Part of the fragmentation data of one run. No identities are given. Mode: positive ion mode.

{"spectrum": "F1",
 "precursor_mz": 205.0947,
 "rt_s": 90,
 "peak_list": [[91.0530, 100], [115.0531, 115], [116.0564, 77], [117.0582, 189], [118.0645, 615], [119.0696, 174], [130.0650, 291], [131.0700, 140], [132.0842, 115], [133.0845, 85], [140.0635, 107], [142.0673, 140], [143.0699, 177], [144.0797, 254], [146.0589, 999], [159.0904, 142], [160.0764, 82], [188.0648, 137]]}

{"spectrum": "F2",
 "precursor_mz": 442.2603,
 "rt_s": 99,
 "peak_list": [[101.0698, 52], [116.0359, 42], [147.0783, 73], [185.1625, 230], [199.1113, 45], [211.1422, 90], [212.0972, 51], [213.0840, 321], [215.7517, 52], [230.1143, 999], [244.1279, 151], [252.0771, 42], [268.0699, 45], [271.1470, 48], [302.1291, 52], [302.9717, 60], [311.0689, 51], [407.2363, 44]]}

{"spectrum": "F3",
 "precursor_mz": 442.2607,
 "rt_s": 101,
 "peak_list": [[70.0670, 50], [86.0966, 232], [128.1026, 41], [133.0579, 154], [147.0710, 78], [185.1639, 205], [213.0869, 206], [213.1588, 54], [230.1124, 999], [231.1134, 119], [232.1074, 45], [244.1247, 50]]}

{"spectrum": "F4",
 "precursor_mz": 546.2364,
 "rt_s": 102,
 "peak_list": [[70.0705, 142], [147.0741, 114], [157.0992, 121], [185.0877, 544], [187.1015, 328], [195.0757, 170], [215.1344, 368], [230.1098, 263], [235.0918, 359], [236.0962, 108], [275.0974, 121], [312.1493, 108], [316.1786, 124], [332.1422, 999], [333.1503, 300], [394.0575, 111], [403.3100, 124], [487.2268, 148]]}

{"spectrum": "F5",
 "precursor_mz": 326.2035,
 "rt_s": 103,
 "peak_list": [[86.0752, 90], [116.0705, 311], [120.0525, 95], [146.0558, 73], [190.0333, 73], [207.0687, 62], [209.1007, 70], [211.1427, 70], [213.1245, 999], [214.1206, 185], [220.0616, 76], [230.1020, 62], [244.1412, 62], [246.1522, 67], [250.1182, 104], [274.1366, 70], [277.0466, 64], [303.1167, 98]]}

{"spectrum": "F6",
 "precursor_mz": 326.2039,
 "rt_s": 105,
 "peak_list": [[70.0640, 245], [86.0957, 179], [87.0536, 94], [94.0639, 80], [116.0723, 66], [158.0552, 73], [167.1576, 75], [181.0917, 141], [185.1022, 80], [185.1629, 157], [189.0690, 75], [209.0083, 78], [213.1229, 999], [214.1227, 289], [230.1114, 66], [239.9808, 68], [243.1112, 68], [271.1578, 66]]}

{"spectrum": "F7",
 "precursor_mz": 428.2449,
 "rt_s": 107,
 "peak_list": [[70.0636, 132], [86.0929, 70], [130.0434, 64], [147.0735, 124], [156.0663, 51], [157.1333, 120], [185.1253, 100], [194.0979, 75], [199.0958, 53], [224.0317, 54], [227.1026, 76], [244.1288, 999], [245.1259, 87], [275.0978, 58], [298.1323, 66], [315.1751, 63], [331.1587, 51], [404.1046, 53]]}

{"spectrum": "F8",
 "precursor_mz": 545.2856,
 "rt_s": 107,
 "peak_list": [[84.0435, 86], [101.0670, 94], [119.0804, 92], [153.1048, 123], [181.1004, 77], [187.1023, 84], [195.0728, 136], [199.1048, 158], [202.1181, 123], [203.1047, 225], [212.1013, 168], [215.1378, 999], [230.1128, 426], [231.1063, 69], [236.0998, 84], [316.1830, 190], [331.1633, 264], [332.1396, 145]]}

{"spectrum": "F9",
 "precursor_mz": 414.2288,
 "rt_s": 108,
 "peak_list": [[71.0667, 95], [84.0414, 82], [116.0704, 98], [130.0507, 231], [136.0794, 82], [141.0613, 105], [143.1192, 131], [147.0790, 162], [213.1226, 329], [214.1168, 144], [215.1440, 77], [217.1401, 82], [227.1017, 136], [236.1063, 121], [239.1129, 85], [244.1278, 999], [245.1291, 141], [294.1943, 77]]}

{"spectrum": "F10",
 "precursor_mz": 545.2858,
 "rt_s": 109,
 "peak_list": [[119.0811, 195], [140.0714, 128], [185.0950, 173], [187.1111, 141], [195.0779, 244], [199.1033, 121], [207.1079, 109], [215.1381, 999], [230.1147, 873], [231.1046, 128], [235.0958, 121], [244.1300, 138], [285.1398, 104], [314.1368, 143], [316.1921, 565], [331.1555, 269], [332.1555, 155], [408.2194, 118]]}

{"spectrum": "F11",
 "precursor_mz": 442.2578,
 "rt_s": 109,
 "peak_list": [[86.0957, 184], [130.0444, 203], [133.0627, 92], [147.0756, 188], [169.1319, 121], [173.1274, 247], [183.1478, 140], [185.1673, 186], [197.1279, 94], [201.1226, 168], [213.0904, 325], [214.0916, 161], [214.1498, 98], [227.1027, 151], [230.1142, 999], [233.0702, 75], [244.1303, 894], [326.2046, 128]]}

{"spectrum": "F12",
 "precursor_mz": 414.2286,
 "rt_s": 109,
 "peak_list": [[70.0652, 187], [86.0974, 119], [93.0406, 53], [115.0837, 87], [116.0705, 59], [130.0460, 75], [143.1101, 52], [147.0758, 580], [157.0553, 50], [197.1322, 57], [213.1228, 343], [214.1212, 127], [215.1402, 56], [219.0793, 50], [225.0729, 52], [227.1040, 93], [228.1049, 66], [244.1311, 999]]}

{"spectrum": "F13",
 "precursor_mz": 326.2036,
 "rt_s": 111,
 "peak_list": [[70.0687, 129], [72.0849, 63], [86.0965, 119], [87.0952, 76], [95.0741, 68], [116.0684, 178], [129.1000, 83], [172.0428, 68], [183.1487, 283], [191.0333, 71], [199.1114, 68], [209.1096, 78], [213.1219, 999], [214.1212, 163], [229.1597, 93], [238.0885, 83], [250.0573, 80], [263.0738, 76]]}

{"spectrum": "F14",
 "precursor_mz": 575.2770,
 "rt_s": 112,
 "peak_list": [[120.0785, 334], [198.1233, 136], [211.1423, 149], [213.0881, 142], [215.1250, 129], [216.0957, 218], [217.1303, 999], [226.1170, 232], [234.1159, 179], [244.0971, 116], [245.1284, 476], [314.1336, 185], [331.1648, 437], [428.2150, 619], [429.2271, 202], [430.2223, 129], [470.2451, 136], [575.2772, 155]]}

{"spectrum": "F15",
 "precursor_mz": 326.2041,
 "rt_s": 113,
 "peak_list": [[70.0635, 158], [98.0583, 87], [100.0217, 67], [116.0702, 124], [117.0681, 85], [127.0514, 65], [146.0287, 63], [167.1430, 91], [173.0429, 106], [178.0508, 65], [191.0636, 85], [194.1026, 61], [197.1286, 59], [208.1197, 67], [213.1216, 999], [214.1309, 87], [229.1587, 77], [248.0856, 71]]}

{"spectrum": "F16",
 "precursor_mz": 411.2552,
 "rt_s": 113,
 "peak_list": [[70.0656, 65], [116.0706, 239], [147.0742, 82], [169.1328, 73], [171.1483, 94], [213.1238, 999], [214.1284, 175], [215.1343, 50], [244.1273, 161]]}

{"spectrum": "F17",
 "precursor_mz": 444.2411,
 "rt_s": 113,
 "peak_list": [[70.0654, 43], [147.0762, 298], [169.1328, 70], [173.1270, 211], [186.1007, 48], [199.1058, 47], [213.1206, 65], [216.0890, 63], [227.1009, 205], [230.1154, 81], [231.1075, 56], [244.1282, 999], [247.1027, 42], [329.1776, 81], [341.1382, 58]]}

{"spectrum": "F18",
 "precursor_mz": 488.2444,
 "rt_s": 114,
 "peak_list": [[70.0658, 127], [147.0797, 85], [153.0667, 90], [164.0242, 111], [182.0450, 365], [183.1387, 102], [208.1060, 106], [217.1266, 157], [228.1011, 102], [229.1536, 999], [244.1303, 460], [245.1234, 93], [246.0378, 88], [259.0879, 120], [263.0664, 125], [341.1808, 393], [342.1829, 99], [427.2237, 100]]}

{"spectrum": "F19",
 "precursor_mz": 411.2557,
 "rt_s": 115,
 "peak_list": [[70.0663, 64], [116.0708, 167], [171.1486, 121], [199.1405, 60], [213.1234, 999], [214.1223, 76]]}

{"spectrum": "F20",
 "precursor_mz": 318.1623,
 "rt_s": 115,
 "peak_list": [[84.0822, 186], [120.0804, 214], [129.1029, 135], [130.0675, 123], [151.0899, 133], [153.1026, 322], [173.1234, 99], [181.0967, 133], [203.1069, 104], [217.1381, 226], [227.1154, 438], [228.1193, 127], [244.1675, 442], [254.1259, 104], [255.1087, 224], [300.1683, 999], [301.1724, 233], [302.1702, 131]]}

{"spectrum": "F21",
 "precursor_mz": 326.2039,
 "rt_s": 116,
 "peak_list": [[70.0665, 175], [84.0822, 66], [86.0929, 85], [116.0703, 123], [146.0325, 118], [167.1164, 68], [172.0551, 102], [183.1429, 196], [184.1495, 73], [184.9982, 73], [186.0487, 66], [211.1474, 158], [213.1232, 999], [214.1242, 83], [215.1388, 149], [229.0587, 66], [229.1578, 196], [309.1947, 68]]}

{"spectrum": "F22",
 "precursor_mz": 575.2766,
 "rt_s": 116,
 "peak_list": [[70.0634, 155], [84.0764, 175], [197.1288, 172], [198.1191, 158], [216.0995, 126], [217.1313, 497], [223.1547, 105], [226.1237, 126], [244.1254, 269], [245.1250, 508], [282.1729, 111], [285.0498, 105], [318.6585, 114], [331.1608, 596], [428.2119, 999], [429.2173, 178], [533.1282, 114], [575.2824, 143]]}

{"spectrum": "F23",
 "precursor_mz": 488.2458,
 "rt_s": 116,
 "peak_list": [[120.0804, 190], [130.0578, 156], [155.0803, 129], [171.0768, 173], [175.0866, 136], [182.0483, 156], [195.1115, 173], [212.0975, 126], [215.1345, 272], [217.1347, 540], [229.1556, 659], [230.1553, 156], [244.1268, 999], [245.1265, 299], [262.1223, 129], [329.1895, 119], [341.1760, 581], [342.1860, 184]]}

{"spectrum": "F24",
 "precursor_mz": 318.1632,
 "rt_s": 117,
 "peak_list": [[70.0644, 234], [84.0430, 107], [84.0822, 267], [110.0726, 120], [120.0781, 162], [125.0705, 273], [129.1001, 114], [130.0636, 153], [147.1153, 155], [153.1027, 160], [181.1002, 459], [217.1334, 304], [227.1175, 719], [244.1616, 153], [245.1629, 162], [255.1178, 203], [300.1666, 999], [301.1731, 254]]}

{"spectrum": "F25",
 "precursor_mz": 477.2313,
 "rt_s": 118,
 "peak_list": [[70.0623, 101], [150.0575, 115], [151.0623, 176], [155.0803, 101], [156.0741, 91], [157.0967, 378], [158.0952, 83], [168.0677, 146], [188.0562, 89], [214.0557, 212], [217.1025, 79], [229.1528, 999], [230.1495, 174], [231.1641, 93], [236.1159, 85], [249.0847, 340], [378.1290, 79], [414.2254, 89]]}

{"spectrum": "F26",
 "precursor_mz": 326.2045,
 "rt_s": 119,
 "peak_list": [[70.0656, 97], [72.0801, 56], [86.0934, 218], [114.0942, 62], [116.0719, 414], [146.0247, 66], [172.0383, 57], [183.1476, 70], [185.1608, 105], [190.0342, 52], [211.1472, 66], [213.1238, 999], [214.1291, 126], [215.1316, 56], [229.1535, 175], [300.1162, 41]]}

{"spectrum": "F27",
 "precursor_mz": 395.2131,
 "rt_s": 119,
 "peak_list": [[110.0700, 136], [123.0529, 166], [153.0706, 109], [155.0909, 555], [203.0894, 97], [211.1423, 100], [217.1259, 193], [226.1103, 121], [229.1592, 106], [249.0961, 181], [266.1214, 999], [268.1014, 100], [291.1080, 103], [324.1548, 133], [328.1358, 157], [337.1940, 97], [346.1517, 130], [363.1768, 136]]}

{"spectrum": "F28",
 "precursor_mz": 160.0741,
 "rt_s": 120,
 "peak_list": [[77.0416, 50], [89.0331, 65], [90.0434, 72], [95.0492, 57], [101.0442, 53], [117.0597, 280], [118.0668, 151], [129.0421, 48], [130.0561, 74], [143.0667, 46], [145.0481, 53], [160.0772, 999]]}

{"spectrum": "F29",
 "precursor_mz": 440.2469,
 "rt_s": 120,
 "peak_list": [[167.0844, 321], [171.0753, 134], [183.1484, 433], [184.1096, 395], [195.0844, 146], [196.0583, 328], [211.1450, 604], [212.1043, 999], [213.0955, 512], [213.1799, 134], [214.0885, 115], [227.1012, 105], [229.1527, 414], [230.1155, 455], [310.1541, 134], [326.2090, 130], [327.1680, 277], [339.1045, 111]]}

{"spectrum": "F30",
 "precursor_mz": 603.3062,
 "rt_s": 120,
 "peak_list": [[130.0566, 78], [136.0759, 117], [147.0799, 151], [197.1264, 293], [227.0955, 185], [229.1176, 115], [233.1252, 133], [244.1307, 999], [245.1007, 105], [261.1265, 211], [326.2026, 86], [342.1600, 80], [356.1574, 86], [358.1662, 84], [407.1965, 165], [504.2517, 80], [601.3196, 100], [603.3048, 100]]}

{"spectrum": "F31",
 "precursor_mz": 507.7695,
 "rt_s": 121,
 "peak_list": [[110.0694, 229], [155.0918, 333], [191.0824, 284], [217.1165, 999], [235.1189, 193], [237.1143, 168], [246.1220, 142], [266.1262, 507], [314.1703, 787], [315.1722, 147], [328.1756, 250], [328.6867, 158], [345.1669, 369], [346.1502, 218], [363.1768, 574], [474.2095, 470], [475.2076, 178], [491.2410, 192]]}

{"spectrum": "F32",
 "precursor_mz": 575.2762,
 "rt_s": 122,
 "peak_list": [[167.0858, 176], [185.0935, 173], [198.1180, 235], [213.0860, 235], [215.1344, 180], [216.1014, 284], [217.1301, 999], [226.1194, 313], [230.1079, 193], [234.1115, 362], [244.1275, 222], [245.1252, 274], [265.0418, 242], [323.1669, 212], [331.1627, 623], [350.1495, 176], [428.2122, 532], [429.2186, 229]]}

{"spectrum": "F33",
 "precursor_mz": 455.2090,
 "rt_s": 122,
 "peak_list": [[84.0237, 59], [114.0534, 54], [167.0813, 115], [167.1575, 54], [181.0940, 112], [195.0735, 115], [197.0537, 56], [208.0969, 53], [211.1425, 119], [213.0885, 66], [215.1378, 999], [217.1286, 54], [225.1174, 91], [226.1161, 51], [245.1187, 166], [253.1208, 58], [292.1312, 92], [357.0603, 69]]}

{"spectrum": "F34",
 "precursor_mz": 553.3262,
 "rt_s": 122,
 "peak_list": [[70.0634, 107], [98.0554, 107], [147.0756, 250], [169.1295, 125], [183.1676, 151], [211.1414, 203], [212.1022, 288], [213.1341, 128], [215.1363, 174], [226.1107, 110], [227.1042, 122], [229.1449, 183], [244.1247, 999], [245.1189, 125], [266.1221, 148], [325.1916, 148], [327.1610, 134], [343.2079, 165]]}

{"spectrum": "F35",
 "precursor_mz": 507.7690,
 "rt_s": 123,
 "peak_list": [[110.0701, 302], [183.1475, 269], [191.0795, 252], [207.1079, 203], [208.1067, 352], [217.1174, 999], [218.1230, 222], [246.1169, 261], [249.0937, 239], [263.1301, 241], [266.1273, 322], [314.1712, 810], [328.1728, 291], [345.1606, 455], [346.1605, 330], [363.1772, 616], [474.2103, 697], [491.2393, 297]]}

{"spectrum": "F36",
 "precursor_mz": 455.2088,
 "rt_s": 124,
 "peak_list": [[70.0646, 76], [72.0782, 50], [84.0437, 80], [118.0841, 56], [178.0510, 42], [195.0752, 62], [197.1278, 136], [211.1482, 114], [215.1399, 999], [216.1431, 153], [226.1066, 54], [229.1069, 43], [241.0734, 43], [255.0819, 42], [296.1543, 43], [345.9706, 65], [354.0797, 45], [371.6971, 42]]}

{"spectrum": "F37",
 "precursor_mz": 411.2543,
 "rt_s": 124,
 "peak_list": [[70.0652, 74], [116.0722, 108], [155.1121, 47], [171.1498, 161], [194.0889, 46], [204.0800, 63], [213.1206, 999], [213.1899, 54], [214.1255, 124], [227.1045, 47], [229.0973, 94], [237.1125, 48], [251.1068, 67], [259.1087, 46], [265.1146, 54], [268.1538, 46], [286.1593, 63], [298.1740, 54]]}

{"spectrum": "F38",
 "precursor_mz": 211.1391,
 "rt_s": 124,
 "peak_list": [[70.0634, 195], [114.0943, 92], [138.1302, 81], [155.1597, 81], [156.0821, 103], [168.0686, 999], [169.0667, 170], [179.0591, 152], [180.0639, 85], [181.0660, 85], [182.0709, 138], [183.0930, 397], [184.0931, 174], [191.0286, 124], [193.0779, 99], [196.0589, 613], [197.0699, 914], [198.0772, 174]]}

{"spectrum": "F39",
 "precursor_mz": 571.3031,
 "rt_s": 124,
 "peak_list": [[86.0988, 84], [102.0527, 94], [116.0703, 89], [173.1940, 84], [197.1273, 162], [215.1395, 388], [217.1305, 205], [229.1486, 86], [230.1141, 999], [243.1279, 183], [244.1260, 284], [252.0673, 99], [261.1464, 84], [262.1133, 109], [338.2038, 86], [342.1365, 89], [375.1089, 94], [427.1682, 89]]}

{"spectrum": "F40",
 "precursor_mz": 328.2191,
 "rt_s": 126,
 "peak_list": [[70.0667, 179], [72.0823, 48], [83.0627, 70], [86.0914, 140], [116.0683, 76], [181.0991, 104], [183.1501, 97], [207.0978, 86], [208.1039, 170], [211.1482, 47], [213.1235, 110], [215.1384, 145], [225.1399, 56], [229.1533, 999], [230.1569, 90], [275.1825, 47], [276.1705, 91], [322.1797, 66]]}

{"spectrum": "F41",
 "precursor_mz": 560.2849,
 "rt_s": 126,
 "peak_list": [[70.0658, 45], [203.1007, 375], [204.1044, 53], [217.1171, 999], [218.1224, 101], [231.0966, 800], [232.1020, 52], [245.1150, 42], [330.1989, 55]]}

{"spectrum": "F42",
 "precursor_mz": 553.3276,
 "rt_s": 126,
 "peak_list": [[70.0635, 82], [130.0508, 48], [147.0762, 109], [169.1317, 66], [183.1467, 135], [184.1125, 52], [195.0869, 46], [211.1415, 404], [212.1043, 121], [213.0970, 48], [227.1021, 110], [229.1552, 126], [230.1133, 83], [244.1292, 999], [245.1261, 93], [310.2079, 73], [343.1988, 53], [344.1852, 43]]}

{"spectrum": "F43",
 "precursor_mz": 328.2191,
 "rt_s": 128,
 "peak_list": [[70.0648, 360], [71.0701, 62], [116.0690, 82], [183.1466, 275], [195.0852, 75], [208.1079, 193], [213.1206, 302], [215.1399, 476], [216.1417, 78], [217.1192, 74], [226.1167, 77], [229.1527, 999], [230.1589, 121], [246.1225, 90], [259.1298, 65], [276.1749, 95], [290.1092, 62], [292.1103, 64]]}

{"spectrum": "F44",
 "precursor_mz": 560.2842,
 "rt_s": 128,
 "peak_list": [[70.0677, 114], [87.0954, 43], [140.0715, 78], [168.0659, 71], [169.0973, 152], [185.0910, 86], [203.1068, 469], [204.1102, 70], [217.1171, 999], [218.1273, 111], [231.0985, 589], [244.1266, 43], [245.1155, 248], [246.1198, 54], [247.1333, 47], [263.1295, 43], [327.1890, 44], [360.1877, 47]]}

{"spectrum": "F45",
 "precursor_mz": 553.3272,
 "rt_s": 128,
 "peak_list": [[147.0746, 214], [169.1304, 54], [183.1465, 76], [184.1071, 61], [211.1433, 296], [212.1037, 117], [213.1224, 42], [227.0991, 46], [229.1506, 60], [244.1283, 999], [245.1264, 92], [310.2048, 67], [327.1697, 46]]}

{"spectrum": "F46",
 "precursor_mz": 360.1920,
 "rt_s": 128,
 "peak_list": [[84.0507, 100], [86.0931, 173], [104.0490, 112], [132.1015, 112], [164.0543, 103], [167.0674, 109], [194.0838, 112], [213.1203, 100], [215.1403, 109], [216.1366, 106], [217.1310, 109], [229.1540, 999], [230.1499, 166], [231.1089, 106], [241.1282, 112], [247.1265, 112], [263.1394, 154], [271.1375, 103]]}

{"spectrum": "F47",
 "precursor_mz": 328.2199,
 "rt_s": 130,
 "peak_list": [[70.0651, 222], [86.0960, 133], [181.0990, 45], [183.1540, 62], [208.1037, 76], [213.1239, 46], [215.1387, 999], [216.1393, 95], [229.1515, 251], [296.1772, 41]]}

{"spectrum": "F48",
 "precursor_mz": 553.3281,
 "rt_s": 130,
 "peak_list": [[147.0763, 97], [183.1495, 122], [211.1433, 283], [227.1014, 43], [244.1293, 999], [245.1301, 109], [553.3323, 43]]}

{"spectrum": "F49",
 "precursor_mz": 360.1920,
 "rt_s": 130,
 "peak_list": [[84.0416, 57], [130.9977, 63], [163.0875, 59], [169.0755, 63], [180.1243, 70], [181.0768, 59], [183.1429, 57], [185.0768, 76], [200.0758, 57], [201.1276, 59], [206.0889, 61], [226.1649, 139], [229.1531, 999], [230.1534, 139], [247.1105, 154], [263.1310, 59], [305.1071, 61], [312.1955, 68]]}

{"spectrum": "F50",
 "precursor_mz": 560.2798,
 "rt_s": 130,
 "peak_list": [[70.0606, 97], [86.0994, 95], [169.0976, 337], [170.0965, 110], [203.1035, 204], [204.1080, 105], [215.1349, 92], [217.1173, 999], [231.0991, 399], [244.1312, 171], [245.1121, 580], [246.1123, 118], [252.1253, 95], [268.1678, 123], [316.1671, 107], [360.1996, 89], [519.2399, 100], [553.3187, 97]]}

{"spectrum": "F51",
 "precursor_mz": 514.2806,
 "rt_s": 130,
 "peak_list": [[127.0862, 84], [155.0803, 411], [159.0780, 81], [169.1332, 218], [187.0679, 182], [197.1296, 368], [229.1560, 106], [243.1312, 229], [254.1452, 96], [256.1302, 120], [261.1451, 109], [284.1244, 559], [285.1293, 106], [300.1501, 126], [302.1350, 233], [318.1685, 94], [415.2166, 999], [416.2208, 159]]}

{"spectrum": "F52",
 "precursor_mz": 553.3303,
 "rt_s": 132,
 "peak_list": [[147.0762, 153], [183.1482, 150], [211.1445, 261], [227.1027, 50], [244.1299, 999], [245.1315, 87]]}

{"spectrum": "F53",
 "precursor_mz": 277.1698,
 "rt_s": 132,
 "peak_list": [[70.0648, 999], [72.0785, 140], [84.0445, 318], [86.0959, 318], [87.1014, 213], [98.0584, 166], [115.0908, 146], [120.0807, 154], [137.0750, 224], [147.0765, 431], [169.1334, 297], [183.1494, 760], [184.1529, 175], [194.1340, 172], [197.1277, 274], [211.1404, 778], [227.1019, 641], [244.1300, 195]]}

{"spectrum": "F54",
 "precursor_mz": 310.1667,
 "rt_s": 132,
 "peak_list": [[70.0654, 221], [71.0701, 133], [84.0825, 128], [120.0819, 493], [129.1044, 183], [142.0551, 71], [147.1123, 429], [153.1027, 113], [198.1599, 71], [209.1288, 239], [217.1342, 533], [218.1321, 137], [226.1542, 327], [227.1276, 119], [244.1658, 999], [245.1691, 245], [252.0175, 93], [300.1659, 91]]}

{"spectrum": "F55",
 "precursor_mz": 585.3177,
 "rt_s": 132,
 "peak_list": [[70.0658, 140], [115.0858, 179], [183.1497, 265], [198.1234, 319], [211.1430, 130], [213.0838, 146], [226.1187, 999], [227.1107, 167], [230.1165, 129], [241.0790, 132], [244.1298, 189], [258.1044, 156], [355.1598, 444], [357.1716, 282], [468.2406, 280], [472.2356, 695], [473.2474, 177], [585.3219, 127]]}

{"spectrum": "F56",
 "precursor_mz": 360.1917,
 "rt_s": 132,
 "peak_list": [[70.0635, 287], [98.0936, 45], [104.0569, 78], [120.0849, 64], [148.0735, 44], [183.1482, 55], [201.1118, 57], [213.0833, 51], [217.1331, 92], [229.1538, 999], [244.1619, 45], [247.1117, 148], [257.1534, 43], [263.1394, 173], [292.1214, 43]]}

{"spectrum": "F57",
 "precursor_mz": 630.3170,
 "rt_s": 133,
 "peak_list": [[70.0653, 107], [101.0702, 54], [129.0964, 77], [147.0766, 133], [217.1261, 121], [227.1025, 60], [229.1314, 75], [240.1297, 60], [244.1289, 999], [245.1295, 197], [284.1322, 67], [314.1724, 88], [369.1984, 63], [387.2064, 171], [391.1988, 213], [415.2158, 107], [484.2545, 67], [613.2754, 55]]}

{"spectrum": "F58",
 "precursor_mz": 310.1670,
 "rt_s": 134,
 "peak_list": [[70.0656, 304], [84.0802, 177], [104.0535, 183], [120.0806, 421], [125.0695, 60], [129.1025, 101], [130.0923, 102], [147.1131, 388], [153.1039, 59], [181.0972, 87], [209.1290, 104], [217.1316, 375], [218.1442, 56], [226.1559, 442], [227.1349, 74], [244.1644, 999], [245.1589, 83], [300.1712, 69]]}

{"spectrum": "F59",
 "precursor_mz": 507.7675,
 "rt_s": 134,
 "peak_list": [[155.0874, 222], [191.0799, 373], [217.1165, 999], [235.1238, 192], [246.1256, 250], [249.0923, 315], [263.1297, 202], [266.1205, 431], [272.1459, 222], [295.1466, 212], [314.1691, 804], [345.1677, 260], [346.1490, 236], [347.1580, 246], [363.1779, 448], [446.2166, 215], [473.2256, 257], [474.2064, 428]]}

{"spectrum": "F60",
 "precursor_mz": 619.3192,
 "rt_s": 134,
 "peak_list": [[104.0522, 188], [147.1085, 131], [217.1334, 116], [226.1541, 131], [227.1240, 109], [229.1617, 111], [243.1330, 131], [244.1629, 999], [245.1551, 155], [247.1216, 129], [284.1149, 96], [328.1681, 109], [351.2103, 94], [376.1688, 278], [391.2325, 103], [392.2182, 118], [488.2784, 105], [619.3207, 315]]}

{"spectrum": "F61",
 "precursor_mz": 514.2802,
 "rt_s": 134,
 "peak_list": [[127.0851, 351], [149.0834, 156], [155.0827, 553], [159.0766, 420], [169.1305, 150], [187.0661, 169], [197.1301, 254], [226.1153, 176], [229.1475, 329], [243.1285, 293], [254.1558, 163], [261.1386, 153], [284.1218, 999], [302.1322, 345], [355.1967, 355], [383.1964, 273], [415.2177, 856], [416.2195, 160]]}

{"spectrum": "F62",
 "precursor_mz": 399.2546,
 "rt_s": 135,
 "peak_list": [[124.1157, 81], [130.0799, 109], [154.0347, 79], [155.0807, 81], [159.0909, 76], [159.9765, 76], [183.1498, 163], [213.0831, 99], [215.1163, 84], [229.1540, 999], [230.1548, 81], [244.1667, 94], [266.1097, 125], [287.0556, 81], [287.1636, 89], [302.1412, 74], [352.1639, 79], [395.1601, 74]]}

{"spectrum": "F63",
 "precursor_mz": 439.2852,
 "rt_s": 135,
 "peak_list": [[70.0657, 180], [84.0415, 83], [86.0970, 143], [98.0599, 131], [183.1490, 999], [184.1556, 140], [196.0925, 117], [199.1120, 81], [200.1403, 122], [203.1003, 136], [211.1416, 449], [212.1440, 110], [213.1245, 189], [229.1549, 865], [230.1512, 157], [245.1335, 152], [326.2073, 654], [327.2079, 269]]}

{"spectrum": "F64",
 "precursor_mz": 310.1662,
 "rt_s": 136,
 "peak_list": [[70.0635, 242], [71.0700, 91], [84.0823, 107], [104.0521, 138], [120.0746, 142], [125.0737, 81], [129.1042, 84], [130.0857, 135], [147.1137, 389], [187.0414, 65], [209.1284, 74], [217.1351, 335], [218.1301, 137], [226.1573, 107], [244.1634, 999], [245.1349, 109], [288.1147, 67], [300.1627, 70]]}

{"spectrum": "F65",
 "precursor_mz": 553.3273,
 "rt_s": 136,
 "peak_list": [[147.0758, 122], [169.1306, 71], [183.1504, 159], [184.1006, 45], [211.1443, 235], [212.1064, 79], [227.0972, 40], [229.1523, 185], [244.1279, 999], [245.1207, 146], [309.1441, 56], [310.2065, 53], [440.2406, 40]]}

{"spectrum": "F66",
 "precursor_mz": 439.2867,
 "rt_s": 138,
 "peak_list": [[70.0646, 196], [86.0959, 116], [116.0705, 160], [126.0550, 75], [167.1468, 80], [183.1472, 878], [195.1172, 111], [201.1226, 66], [211.1416, 999], [212.1453, 87], [213.1262, 73], [229.1536, 824], [255.1637, 157], [262.1240, 73], [265.0734, 66], [314.2142, 71], [326.2054, 533], [327.2090, 140]]}

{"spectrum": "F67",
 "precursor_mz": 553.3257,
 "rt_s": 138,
 "peak_list": [[70.0650, 85], [86.0995, 63], [133.0580, 61], [147.0809, 105], [183.1445, 137], [184.1112, 71], [208.1115, 69], [211.1410, 483], [212.1060, 92], [213.1067, 70], [229.1521, 571], [230.1165, 280], [244.1275, 999], [245.1179, 149], [310.1994, 82], [326.1937, 104], [343.1962, 111], [440.2436, 111]]}

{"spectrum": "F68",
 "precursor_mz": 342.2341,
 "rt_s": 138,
 "peak_list": [[70.0635, 83], [86.0947, 55], [182.0969, 42], [183.1472, 123], [227.1664, 43], [229.1545, 999], [230.1593, 114]]}

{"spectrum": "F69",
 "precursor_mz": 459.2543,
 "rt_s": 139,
 "peak_list": [[169.1312, 738], [197.1270, 325], [198.1226, 639], [215.1370, 199], [226.1156, 735], [227.1110, 132], [229.1512, 299], [242.1471, 729], [243.1362, 644], [260.1522, 226], [261.1597, 138], [263.1381, 946], [264.1423, 182], [325.1776, 167], [340.1855, 252], [357.2123, 999], [358.2049, 322], [360.1913, 627]]}

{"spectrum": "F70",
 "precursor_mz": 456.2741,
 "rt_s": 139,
 "peak_list": [[101.0700, 135], [115.0883, 149], [132.1013, 161], [169.1339, 543], [197.1302, 999], [198.1202, 234], [211.1413, 168], [212.1349, 201], [226.1202, 997], [242.1458, 900], [243.1334, 626], [245.1313, 184], [260.1600, 406], [263.1399, 213], [340.1846, 489], [357.2099, 973], [358.2185, 236], [360.1940, 307]]}

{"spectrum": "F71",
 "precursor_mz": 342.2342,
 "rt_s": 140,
 "peak_list": [[70.0648, 170], [120.0735, 66], [125.0694, 60], [136.0721, 66], [139.1301, 64], [153.0946, 77], [183.1430, 64], [199.1748, 66], [202.1182, 72], [229.1535, 999], [230.1541, 164], [231.1572, 68], [233.0995, 79], [243.0533, 77], [275.1508, 68], [283.1808, 62], [289.0568, 74], [329.1553, 79]]}

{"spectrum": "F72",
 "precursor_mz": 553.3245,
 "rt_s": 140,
 "peak_list": [[70.0655, 75], [86.0911, 70], [183.1524, 142], [197.1380, 78], [211.1426, 489], [212.1030, 270], [229.1523, 999], [230.1165, 415], [231.1124, 72], [244.1282, 451], [245.1275, 96], [307.1729, 84], [309.1444, 201], [325.1831, 117], [326.1876, 89], [343.1994, 89], [423.2316, 79], [440.2535, 144]]}

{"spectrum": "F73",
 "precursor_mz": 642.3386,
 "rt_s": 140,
 "peak_list": [[86.0989, 140], [143.1143, 225], [198.1260, 274], [226.1149, 999], [227.1145, 150], [229.1315, 166], [244.1224, 150], [312.0823, 137], [312.1566, 157], [355.1560, 464], [357.1873, 202], [384.6880, 157], [455.2197, 294], [456.2076, 238], [472.2331, 891], [473.2497, 284], [525.2550, 153], [534.2481, 150]]}

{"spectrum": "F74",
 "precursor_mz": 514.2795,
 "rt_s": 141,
 "peak_list": [[118.0843, 53], [155.0809, 82], [159.0683, 88], [173.1114, 60], [182.0797, 55], [187.0713, 225], [197.1309, 88], [211.1372, 51], [229.1528, 999], [230.1599, 88], [240.1392, 69], [259.0885, 58], [284.1184, 129], [285.1200, 101], [328.2192, 69], [391.0652, 69], [415.2144, 67], [447.1584, 55]]}

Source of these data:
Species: Pseudomonas aeruginosa
Instrument: microTOF LC
Preparation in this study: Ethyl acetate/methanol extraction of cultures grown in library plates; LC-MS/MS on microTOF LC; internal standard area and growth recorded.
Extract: ethyl acetate/methanol
Genotype: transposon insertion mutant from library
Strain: PA14
Data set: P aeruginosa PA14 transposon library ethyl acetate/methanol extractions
